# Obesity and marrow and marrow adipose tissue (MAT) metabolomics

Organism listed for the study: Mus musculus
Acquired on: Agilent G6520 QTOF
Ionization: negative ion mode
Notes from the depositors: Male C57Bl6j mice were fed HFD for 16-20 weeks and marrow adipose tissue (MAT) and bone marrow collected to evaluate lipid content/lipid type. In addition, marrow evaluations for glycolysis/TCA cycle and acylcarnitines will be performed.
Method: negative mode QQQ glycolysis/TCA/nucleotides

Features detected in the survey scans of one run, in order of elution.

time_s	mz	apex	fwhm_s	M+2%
464	542.934	9.2e2	7	-
464	392.856	8.8e2	4	-
464	954.677	8.7e2	8	-
465	638.931	2.7e3	4	-
465	541.268	1.9e3	26	-
465	508.854	1.7e3	26	-
465	460.936	1.3e3	9	-
465	380.922	1.1e3	7	-
465	1070.653	1.1e3	11	-
465	1130.613	9.2e2	7	-
465	1030.635	8.9e2	12	-
466	598.865	2.8e3	14	-
466	680.854	2.1e3	12	-
466	135.044	1.9e3	21	-
466	195.053	1.6e3	24	-
466	228.930	1.4e3	15	-
466	864.723	1.2e3	5	-
466	816.762	1.1e3	13	-
466	858.746	1.1e3	8	-
466	1036.644	1.1e3	8	-
466	804.792	1.0e3	7	-
466	780.794	9.8e2	10	-
466	910.735	9.4e2	9	-
466	912.717	9.1e2	12	-
466	1190.576	8.8e2	20	-
466	966.698	8.5e2	14	-
466	1192.566	8.5e2	8	-
466	526.823	7.9e2	8	-
467	566.884	1.7e3	12	-
467	568.890	1.6e3	19	-
467	672.895	1.5e3	8	-
467	858.731	1.4e3	12	-
467	322.887	1.2e3	6	-
467	306.026	1.2e3	20	-
467	1072.653	1.1e3	8	-
467	435.954	1.1e3	10	-
467	608.982	1.0e3	17	-
467	1110.617	9.7e2	8	-
467	986.673	9.3e2	7	-
467	604.995	9.3e2	9	-
467	621.324	9.1e2	13	-
467	1051.621	8.6e2	8	-
467	852.741	8.1e2	13	-
468	680.953	3.0e3	10	-
468	670.832	1.6e3	21	-
468	604.863	1.6e3	13	-
468	1046.620	1.5e3	11	-
468	826.848	1.4e3	5	-
468	1022.668	1.3e3	10	-
468	304.856	1.2e3	24	-
468	462.944	1.1e3	22	-
468	692.857	1.0e3	15	-
468	916.729	1.0e3	14	-
468	900.714	9.7e2	7	-
468	1086.649	9.3e2	5	-
468	850.793	9.3e2	16	-
469	484.894	2.5e3	102	-
469	494.905	1.9e3	22	-
469	840.755	1.1e3	16	-
469	964.690	1.0e3	9	-
469	185.056	9.9e2	5	-
469	460.843	9.9e2	8	-
469	846.763	9.4e2	12	-
470	552.945	2.1e3	64	-
470	632.862	1.8e3	7	-
470	1028.657	1.3e3	19	-
470	620.841	1.1e3	19	-
470	640.837	1.1e3	6	-
470	946.692	9.8e2	7	-
470	1064.644	9.0e2	16	-
470	113.025	8.6e2	12	-
470	1196.556	8.2e2	6	-
471	786.861	1.6e3	5	-
471	744.865	1.5e3	12	-
471	278.147	8.9e2	17	-
471	546.837	8.7e2	13	-
471	1118.594	8.1e2	10	-
471	1192.583	8.1e2	10	-
471	392.856	7.9e2	5	-
472	710.811	1.4e3	9	-
472	298.926	1.2e3	26	-
472	420.939	1.1e3	15	-
472	934.682	1.0e3	6	-
472	958.687	1.0e3	16	-
472	886.744	9.5e2	6	-
472	1032.662	8.4e2	14	-
472	1042.633	7.9e2	8	-
473	486.893	1.8e3	23	-
473	446.977	1.2e3	50	-
473	1070.665	1.1e3	5	-
473	664.827	1.1e3	22	-
473	942.706	1.0e3	13	-
473	634.851	1.0e3	12	-
473	221.069	9.8e2	4	-
473	736.827	9.6e2	10	-
473	1090.609	8.4e2	18	-
474	532.899	3.2e3	22	-
474	470.943	2.7e3	98	-
474	728.848	1.7e3	13	-
474	820.844	1.5e3	10	-
474	752.821	1.2e3	14	-
474	610.876	1.1e3	22	-
474	712.818	9.4e2	4	-
474	652.835	9.2e2	8	-
474	509.945	9.2e2	16	-
474	516.788	8.4e2	13	-
475	622.898	3.1e3	21	-
475	484.976	3.0e3	71	-
475	632.949	2.5e3	66	-
475	646.867	2.2e3	18	-
475	672.910	1.5e3	11	-
475	217.031	1.2e3	20	-
475	882.725	1.1e3	21	-
475	212.022	1.1e3	10	-
475	1180.587	1.0e3	9	-
475	668.832	9.9e2	9	-
475	596.866	9.5e2	13	-
475	470.030	9.4e2	50	-
475	1130.601	9.2e2	13	-
475	1128.642	9.0e2	13	-
475	776.761	8.5e2	7	-
475	990.678	8.4e2	15	-
475	1062.644	8.3e2	8	-
475	742.796	8.3e2	9	-
476	680.926	3.1e3	11	-
476	552.858	1.6e3	14	-
476	824.742	1.5e3	17	-
476	810.843	1.5e3	11	-
476	486.970	1.4e3	53	-
476	451.983	1.3e3	33	-
476	566.974	1.2e3	24	-
476	820.848	1.2e3	10	-
476	506.839	1.0e3	18	-
476	1188.570	9.5e2	23	-
476	634.945	9.4e2	9	-
477	510.935	2.5e3	98	-
477	444.902	2.4e3	108	-
477	378.929	1.5e3	95	-
477	338.937	1.5e3	99	-
477	226.036	1.3e3	44	-
477	718.779	1.3e3	13	-
477	734.821	1.3e3	15	-
477	460.929	1.2e3	62	-
477	640.848	1.1e3	12	-
477	460.848	9.8e2	7	-
477	162.977	9.0e2	8	-
477	860.916	8.5e2	7	-
477	956.737	8.4e2	7	-
477	1156.566	8.4e2	8	-
478	608.902	1.3e3	14	-
478	600.842	1.3e3	13	-
478	1082.616	1.1e3	16	-
478	400.870	1.0e3	22	-
478	1064.626	1.0e3	8	-
478	980.675	9.5e2	8	-
478	1030.657	9.3e2	9	-
478	185.055	9.3e2	12	-
478	498.820	8.0e2	7	-
478	630.866	7.9e2	10	-
479	568.885	1.2e3	13	-
480	551.024	3.2e3	56	-
480	564.874	1.9e3	23	-
480	526.982	1.7e3	54	-
480	844.852	1.3e3	8	-
480	502.863	1.0e3	27	-
480	551.947	9.7e2	12	-
480	1080.623	9.1e2	9	-
480	657.998	8.7e2	8	-
481	526.904	2.4e3	93	-
481	786.866	1.8e3	8	-
481	768.828	1.4e3	28	-
481	936.688	8.9e2	7	-
481	800.784	8.0e2	7	-
481	1054.627	7.9e2	13	-
482	622.916	3.1e3	4	-
482	114.056	1.6e3	125	-
482	534.897	1.5e3	9	-
482	648.855	1.2e3	12	-
482	946.699	1.1e3	11	-
482	435.950	1.0e3	8	-
482	1082.630	8.6e2	7	-
482	828.768	8.4e2	11	-
482	678.855	8.2e2	11	-
482	916.832	7.9e2	10	-
483	566.889	2.0e3	17	-
483	762.953	1.5e3	45	-
483	722.818	1.1e3	6	-
483	870.720	9.9e2	9	-
483	1104.612	9.7e2	10	-
483	692.868	9.5e2	9	-
483	940.713	9.3e2	6	-
483	736.835	8.7e2	10	-
483	976.674	8.0e2	8	-
484	706.817	1.2e3	9	-
484	616.863	1.2e3	16	-
484	778.987	1.1e3	28	-
484	469.950	1.0e3	33	-
484	1120.579	8.0e2	5	-
485	633.028	1.6e3	62	-
485	792.812	1.2e3	8	-
